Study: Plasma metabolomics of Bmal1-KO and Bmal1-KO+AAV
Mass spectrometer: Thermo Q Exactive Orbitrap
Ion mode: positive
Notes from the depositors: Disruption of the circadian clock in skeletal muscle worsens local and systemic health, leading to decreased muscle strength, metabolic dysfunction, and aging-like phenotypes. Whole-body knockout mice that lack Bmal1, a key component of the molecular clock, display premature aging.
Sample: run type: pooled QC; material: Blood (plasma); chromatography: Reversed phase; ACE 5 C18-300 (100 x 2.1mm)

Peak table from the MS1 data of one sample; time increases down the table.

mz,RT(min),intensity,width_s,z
249.148,13.30,6.3e4,5,-
81.521,13.30,3.3e5,2,-
228.205,13.31,3.7e4,4,-
179.142,13.33,5.6e4,5,-
253.179,13.35,2.2e5,5,1
105.034,13.35,6.9e4,6,-
81.521,13.37,3.4e5,2,-
114.558,13.37,7.1e4,1,-
258.278,13.39,1.8e5,3,1
255.231,13.39,6.3e4,4,-
281.172,13.40,9.3e4,3,-
147.065,13.41,3.6e5,3,1
111.044,13.41,2.0e5,3,-
241.179,13.41,1.1e5,4,1
84.064,13.42,2.5e5,34,-
98.984,13.42,9.5e4,3,-
828.548,13.42,7.4e4,69,-
155.046,13.42,6.6e4,3,-
195.122,13.42,5.3e4,3,-
315.194,13.42,3.7e4,3,-
211.109,13.42,1.6e5,3,-
318.299,13.42,7.3e4,3,-
289.153,13.43,4.4e4,3,-
84.064,13.43,2.2e5,1,-
822.536,13.46,3.4e4,49,-
84.064,13.47,2.4e5,3,-
796.521,13.47,1.3e5,80,1
829.550,13.47,4.2e4,48,-
352.305,13.47,3.6e4,3,-
484.383,13.47,3.3e4,3,-
129.070,13.47,3.6e4,3,-
193.122,13.48,8.3e4,4,-
378.211,13.49,9.7e4,3,-
289.153,13.49,3.6e4,3,-
89.507,13.50,1.2e5,7,-
143.143,13.50,1.2e5,7,-
200.200,13.50,1.4e5,5,1
227.200,13.51,2.9e5,22,-
244.226,13.51,3.9e4,5,-
794.559,13.51,3.9e4,27,-
279.206,13.52,6.5e4,3,-
440.357,13.52,3.4e4,3,-
399.262,13.52,1.9e5,50,-
291.252,13.52,6.4e4,3,-
118.065,13.52,5.5e4,6,-
149.059,13.53,1.9e5,4,1
178.567,13.53,8.4e4,2,2
308.278,13.53,7.5e4,3,-
95.049,13.53,3.5e4,4,-
111.541,13.53,1.3e5,93,-
121.028,13.53,7.5e4,4,-
301.236,13.55,6.7e4,3,-
412.269,13.56,5.3e4,46,-
89.507,13.57,1.4e5,7,-
396.331,13.57,6.8e4,3,1
792.547,13.58,3.5e4,22,-
286.236,13.58,3.4e4,5,-
378.211,13.59,7.6e4,3,1
71.086,13.59,3.7e4,25,-
269.209,13.59,8.3e4,7,-
85.101,13.59,5.3e4,6,-
247.226,13.60,1.4e5,3,1
264.252,13.60,5.1e4,3,-
211.169,13.63,2.8e5,5,1
355.223,13.63,4.4e4,3,-
352.305,13.64,1.5e5,3,1
335.278,13.64,9.2e4,3,1
249.184,13.64,9.5e4,4,-
181.064,13.64,5.6e4,4,-
89.507,13.65,1.4e5,1,-
279.158,13.66,3.6e5,4,1
167.033,13.66,2.8e5,3,1
793.550,13.67,5.4e4,34,-
90.507,13.68,6.2e4,3,-
73.532,13.68,8.2e4,1,-
792.551,13.68,3.6e4,3,-
149.059,13.69,2.8e5,4,1
225.148,13.69,1.2e5,4,1
291.252,13.69,1.2e5,3,1
315.121,13.69,1.2e5,3,1
308.278,13.69,1.1e5,3,-
337.103,13.69,8.5e4,3,1
332.148,13.69,6.4e4,3,-
313.235,13.70,3.8e4,7,-
197.189,13.70,2.0e5,5,1
90.507,13.70,6.0e4,1,-
430.887,13.70,4.2e4,3,-
163.148,13.72,1.2e5,4,-
81.521,13.72,2.6e5,4,-
90.507,13.72,6.6e4,2,-
89.507,13.72,1.5e5,7,-
421.231,13.72,1.3e5,3,1
390.771,13.72,1.1e5,86,-
271.226,13.72,8.8e4,4,-
253.215,13.72,4.0e4,15,-
366.372,13.72,3.8e4,45,-
496.338,13.74,1.9e5,5,1
259.262,13.74,7.1e4,3,-
87.056,13.74,4.1e4,10,-
264.252,13.76,3.7e4,2,-
247.226,13.77,1.2e5,3,-
781.051,13.77,7.1e4,62,-
239.236,13.77,5.1e4,6,-
412.774,13.78,4.1e4,52,-
270.205,13.79,3.6e4,2,-
240.231,13.80,1.1e5,21,-
794.056,13.80,4.6e4,7,-
311.055,13.81,4.1e4,3,-
170.096,13.83,3.9e4,30,-
90.507,13.84,8.0e4,6,-
261.241,13.84,4.1e4,7,-
524.370,13.84,3.8e4,13,-
419.314,13.84,3.6e4,16,-
265.215,13.85,3.9e4,5,-
89.507,13.87,2.0e5,6,-
81.521,13.88,2.4e5,2,-
297.241,13.88,3.9e4,12,-
228.204,13.89,3.3e4,5,-
279.101,13.90,3.5e5,3,-
73.532,13.90,9.2e4,14,-
251.069,13.91,1.1e5,3,1
325.142,13.91,6.0e4,3,-
347.124,13.91,3.8e4,2,-
81.521,13.91,2.3e5,2,-
258.242,13.91,1.0e5,4,-
90.507,13.91,8.2e4,6,-
280.104,13.91,6.8e4,3,-
399.263,13.92,1.9e5,44,-
410.347,13.93,4.4e4,3,-
89.507,13.93,1.7e5,3,-
197.096,13.93,5.3e4,3,-
91.028,13.93,4.9e4,8,-
423.176,13.93,3.5e4,20,-
732.548,13.93,8.2e4,113,1
267.194,13.93,6.5e4,4,-
221.116,13.94,4.1e4,3,-
91.543,13.94,3.5e4,5,-
399.763,13.94,6.8e4,67,-
398.841,13.95,3.6e4,33,-
260.200,13.96,1.1e5,3,1
411.767,13.97,9.9e4,83,-
90.507,13.97,7.7e4,1,-
89.507,13.97,2.1e5,2,-
444.331,13.97,4.7e4,3,-
81.521,13.98,2.1e5,4,-
366.320,13.99,5.6e4,4,-
193.158,14.00,7.9e4,5,-
73.532,14.00,7.9e4,25,-
90.507,14.02,7.9e4,2,-
315.252,14.02,3.7e4,2,-
89.507,14.02,2.2e5,4,-
389.110,14.02,1.8e5,3,1
373.098,14.02,4.0e4,7,-
297.081,14.02,7.4e4,3,-
223.063,14.02,6.0e4,3,-
87.056,14.02,3.7e4,2,-
190.071,14.02,3.6e4,2,-
81.521,14.03,2.0e5,2,-
644.490,14.03,7.8e4,9,1
400.304,14.03,7.5e4,3,1
91.028,14.03,5.1e4,5,-
818.599,14.03,3.5e4,17,-
214.188,14.03,7.8e4,6,-
191.593,14.03,4.4e4,3,-
407.344,14.03,3.3e4,16,-
284.161,14.04,1.2e5,3,1
252.195,14.04,5.8e4,2,-
391.773,14.04,4.4e4,3,-
147.080,14.04,9.8e4,3,-
137.096,14.04,1.1e5,5,-
266.210,14.04,9.4e4,3,-
259.108,14.04,5.2e4,3,-
137.059,14.05,1.5e5,3,-
209.153,14.05,2.3e5,4,1
81.521,14.05,2.0e5,2,-
272.257,14.05,3.3e4,4,-
258.242,14.06,9.7e4,4,-
89.507,14.07,2.4e5,3,-
81.521,14.08,2.0e5,1,-
600.466,14.08,1.8e5,10,1
305.267,14.08,1.0e5,4,-
356.278,14.08,7.4e4,3,-
227.127,14.08,3.6e4,4,-
322.294,14.09,7.4e4,4,-
237.184,14.10,1.3e5,4,-
343.285,14.10,3.4e4,18,-
90.507,14.10,8.9e4,3,-
201.148,14.10,4.4e4,9,-
325.142,14.11,7.0e4,3,-
90.507,14.12,6.7e4,1,-
195.122,14.12,6.7e4,6,-
200.200,14.14,4.0e4,3,-
293.174,14.14,3.9e4,5,-
539.413,14.14,3.4e4,6,-
89.507,14.15,2.7e5,1,-
269.258,14.16,4.0e4,5,-
398.339,14.16,5.2e4,48,-
703.572,14.17,3.7e4,45,-
410.347,14.18,3.3e4,4,-
327.077,14.19,1.1e5,3,1
225.184,14.19,9.5e4,23,-
165.982,14.19,3.8e4,47,-
514.421,14.20,4.6e4,4,-
89.507,14.20,3.0e5,3,-
495.387,14.20,6.0e4,7,1
329.210,14.20,3.5e4,2,-
89.507,14.22,2.9e5,1,-
157.158,14.22,7.2e4,8,-
295.226,14.23,4.4e4,4,-
285.241,14.23,4.1e4,7,-
109.516,14.23,3.3e4,4,-
283.224,14.24,4.9e4,4,-
297.289,14.24,3.4e4,9,-
249.184,14.24,2.2e5,3,1
90.507,14.24,9.9e4,6,-
261.241,14.25,1.6e5,3,1
121.086,14.25,5.2e4,3,-
81.521,14.26,1.7e5,1,-
366.320,14.26,4.8e4,3,-
473.344,14.27,5.2e4,3,-
283.174,14.27,4.6e4,3,-
90.507,14.28,9.9e4,1,-
451.362,14.28,8.3e4,3,1
163.148,14.28,3.9e4,13,-
89.507,14.28,3.3e5,3,-
130.533,14.28,4.6e4,2,-
793.550,14.29,4.4e4,7,-
81.521,14.30,1.5e5,3,-
242.283,14.30,1.3e5,5,1
277.179,14.31,1.9e5,3,-
524.370,14.31,4.3e4,8,-
203.106,14.31,9.1e4,3,-
90.507,14.32,1.2e5,2,-
215.082,14.32,4.3e4,39,-
293.174,14.32,4.8e4,5,-
322.294,14.33,8.2e4,3,-
211.205,14.33,7.5e4,9,-
89.507,14.33,3.5e5,2,-
195.174,14.33,1.9e5,7,-
407.335,14.33,1.3e5,4,1
239.148,14.33,8.9e4,5,-
83.038,14.33,3.5e4,8,-
305.267,14.34,6.3e4,3,-
361.221,14.34,3.5e4,3,-
429.318,14.35,1.3e5,4,1
271.144,14.35,7.6e4,51,-
81.521,14.36,1.5e5,2,-
259.190,14.37,1.4e5,3,-
90.507,14.38,1.1e5,3,-
161.096,14.39,7.4e4,4,-
363.309,14.41,3.2e5,4,-
195.122,14.41,2.2e5,11,-
81.521,14.41,1.6e5,5,-
90.507,14.41,1.2e5,1,-
385.291,14.41,7.9e4,4,-
261.242,14.42,1.1e5,3,1
278.268,14.42,4.2e4,3,-
770.060,14.42,8.2e4,38,-
734.566,14.42,4.1e4,21,-
295.226,14.42,3.7e4,4,-
364.313,14.42,7.7e4,3,-
83.081,14.42,3.6e4,15,-
90.507,14.44,1.3e5,1,-
103.050,14.44,5.6e4,254,-
281.258,14.44,1.0e5,4,-
269.246,14.45,1.5e5,3,-
473.344,14.46,4.0e4,3,-
228.204,14.47,3.4e4,5,-
818.600,14.47,3.3e4,9,1
854.567,14.48,1.4e5,45,-
177.163,14.48,6.2e4,4,-
251.163,14.49,4.4e4,6,-
405.746,14.49,4.2e4,15,-
320.286,14.49,4.0e4,4,-
81.521,14.50,1.4e5,2,-
71.086,14.50,4.0e4,7,-
600.466,14.50,3.5e4,3,-
90.507,14.50,1.6e5,4,-
731.536,14.50,6.2e4,94,-
702.536,14.50,3.4e4,5,-
341.265,14.50,9.4e4,4,-
251.200,14.50,4.6e4,5,-
90.526,14.51,3.5e5,3,-
99.014,14.51,1.1e5,11,-
858.490,14.53,3.9e4,5,-
90.507,14.53,1.1e5,1,-
205.194,14.53,7.1e4,5,-
81.521,14.53,1.3e5,4,-
414.320,14.54,3.4e4,3,-
242.247,14.54,3.4e4,6,-
83.081,14.54,3.4e4,4,-
855.568,14.55,8.7e4,35,1
658.508,14.55,6.7e4,5,1
770.560,14.55,4.9e4,57,-
556.439,14.57,5.3e4,3,-
90.507,14.57,1.5e5,3,-
81.521,14.58,1.3e5,3,-
398.339,14.58,3.8e4,7,-
783.066,14.58,3.6e4,2,-
794.055,14.59,3.3e4,6,-
615.485,14.59,5.1e4,5,-
84.081,14.60,3.0e5,12,-
90.526,14.61,3.0e5,4,-
119.085,14.61,8.3e4,7,-
227.127,14.61,3.3e4,12,-
90.507,14.61,1.6e5,2,-
614.481,14.61,1.3e5,5,-
71.086,14.61,3.5e4,3,-
107.070,14.62,1.4e5,16,-
370.294,14.62,5.9e4,5,-
81.521,14.63,1.2e5,2,-
115.574,14.63,3.9e4,13,-
90.507,14.64,1.4e5,1,-
262.143,14.64,5.7e4,3,-
277.179,14.64,1.7e5,3,1
273.184,14.64,7.8e4,3,-
297.289,14.65,5.0e4,6,-
405.740,14.65,4.1e4,3,-
88.509,14.66,4.5e4,7,-
571.458,14.67,1.1e5,5,-
319.283,14.68,2.2e5,6,1
207.174,14.69,9.6e4,11,-
239.200,14.69,4.8e4,36,-
570.456,14.69,3.1e5,5,-
130.521,14.70,8.6e4,56,-
99.014,14.70,1.3e5,12,-
81.521,14.70,1.1e5,5,-
205.194,14.70,7.8e4,4,-
90.526,14.70,2.9e5,8,-
360.179,14.70,1.2e5,6,-
365.134,14.70,9.2e4,3,-
118.065,14.70,4.9e4,7,-
343.153,14.71,3.2e5,6,-
330.335,14.71,2.7e5,4,1
105.034,14.71,6.6e4,10,-
91.505,14.71,7.2e4,17,-
297.241,14.72,7.1e4,5,-
361.183,14.72,3.3e4,5,-
344.156,14.72,7.1e4,6,-
239.163,14.73,3.5e4,4,-
420.759,14.74,6.9e4,24,-
509.403,14.74,5.5e4,4,-
119.014,14.74,4.1e4,5,-
81.521,14.74,9.4e4,2,-
108.023,14.74,4.9e4,4,-
798.528,14.74,4.2e4,7,-
177.127,14.74,4.0e4,4,-
90.526,14.75,2.5e5,4,-
90.009,14.75,5.0e4,6,-
81.521,14.76,9.0e4,1,-
425.366,14.77,3.9e4,2,-
399.764,14.77,3.6e4,10,-
102.066,14.77,3.5e4,2,-
730.534,14.78,1.3e5,108,-
820.583,14.78,8.2e4,77,-
84.062,14.78,5.8e4,55,-
794.601,14.78,3.6e4,2,-
409.247,14.78,3.4e4,3,-
769.553,14.78,7.8e4,62,1
406.248,14.78,7.5e4,13,-
81.521,14.78,9.1e4,2,-
337.166,14.78,5.8e4,2,-
299.257,14.79,5.4e4,8,-
286.310,14.79,4.7e4,2,-
223.096,14.80,1.0e5,4,-
335.165,14.80,3.4e4,14,-
165.982,14.80,3.4e4,1,-
419.754,14.80,1.6e5,55,-
818.601,14.80,4.8e4,5,-
81.521,14.81,7.9e4,2,-
484.409,14.81,7.1e4,5,-
195.174,14.81,6.0e4,6,-
206.166,14.81,1.0e5,5,-
487.359,14.81,6.7e4,5,-
222.156,14.81,4.0e4,3,-
71.086,14.81,3.9e4,7,-
165.090,14.82,2.1e5,5,-
190.049,14.82,9.3e4,4,-
91.054,14.82,2.5e5,4,1
283.174,14.82,6.4e4,4,-
306.299,14.82,3.3e4,1,-
197.189,14.82,7.4e4,6,-
301.140,14.83,2.1e5,5,1
465.378,14.83,1.1e5,5,1
335.124,14.83,9.1e4,3,-
109.516,14.83,4.4e4,1,-
117.091,14.83,5.0e4,5,-
615.485,14.83,3.4e4,4,-
121.028,14.83,3.4e4,3,-
195.993,14.84,7.5e4,62,-
292.284,14.84,4.8e4,4,-
151.075,14.84,4.7e4,7,-
509.402,14.84,4.4e4,6,-
212.052,14.84,3.4e4,3,-
241.179,14.84,3.4e4,8,-
297.240,14.85,9.2e4,3,-
228.231,14.85,8.7e4,5,-
229.179,14.85,3.7e4,5,-
275.257,14.85,3.6e5,3,1
233.189,14.85,8.0e4,3,-
